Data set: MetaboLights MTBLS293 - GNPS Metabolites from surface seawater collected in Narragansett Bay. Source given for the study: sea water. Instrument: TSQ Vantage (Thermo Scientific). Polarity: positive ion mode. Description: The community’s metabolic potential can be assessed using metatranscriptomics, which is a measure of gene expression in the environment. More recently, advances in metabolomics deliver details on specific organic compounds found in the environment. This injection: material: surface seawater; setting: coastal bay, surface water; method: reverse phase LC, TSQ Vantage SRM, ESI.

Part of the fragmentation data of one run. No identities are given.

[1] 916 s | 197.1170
strong (>30%): 179.0163 134.9924
medium (5-30%): 161.0490

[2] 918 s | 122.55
strong (>30%): 113.1499 94.8877
medium (5-30%): 93.9506 81.0190 79.9940

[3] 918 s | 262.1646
strong (>30%): 246.0066
medium (5-30%): 245.1083 227.1822 216.9239
weak (<5%): 234.9405 231.0169 221.0729 203.0012

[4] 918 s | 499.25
strong (>30%): 481.1610 319.0365
medium (5-30%): 489.7514 463.2118 454.1830 452.9537 342.9864 337.1866 295.3156
weak (<5%): 376.0914 353.2220 283.2329 263.2483 237.8547 227.0947 210.9695

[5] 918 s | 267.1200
strong (>30%): 250.1441
medium (5-30%): 256.1850 250.8168 240.2009 237.1685 226.9259 225.9849 225.0817 221.1138 214.0562 212.0849 209.2457 193.8949 185.9095 168.0331 148.0951 125.1577 111.0986

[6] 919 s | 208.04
strong (>30%): 189.8945 184.7832 166.8541 148.9946
medium (5-30%): 196.0165 190.9663 187.0286 179.9916 165.9853 163.9037 161.0397 150.0163 136.1176 125.9020 122.1248 118.1504
weak (<5%): 134.1087

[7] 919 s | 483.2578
strong (>30%): 465.2396 321.2055
medium (5-30%): 451.3854 447.8861 447.1851 437.0940 429.2747 418.9409 411.0892 405.3035 399.4409 391.2072 369.4109 363.1860 333.3582 319.0014 267.2092 229.1699

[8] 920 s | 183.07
strong (>30%): 165.0386 154.9340 141.8279
medium (5-30%): 150.9055 141.0070 104.8972
weak (<5%): 168.0570 126.9416 122.9990

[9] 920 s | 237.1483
strong (>30%): 219.0297 159.0385
medium (5-30%): 201.0529 191.0073 180.9650 177.0886 173.0728 163.0921 161.0092 147.0821 130.9892
weak (<5%): 209.1379 132.9995

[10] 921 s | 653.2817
strong (>30%): 635.1758 592.8004 384.4543
medium (5-30%): 643.9525 618.0024 617.4810 607.2249 599.4366 561.4185 520.7548 469.2592 439.1949 408.7504 373.1311 317.3597 291.2556 283.1836
weak (<5%): 472.8739

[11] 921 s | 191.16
strong (>30%): 149.8469
medium (5-30%): 173.0170 114.8989 58.9836

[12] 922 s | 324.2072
strong (>30%): 307.1831 269.1273
medium (5-30%): 289.1203 279.2401 268.1151
weak (<5%): 251.0793
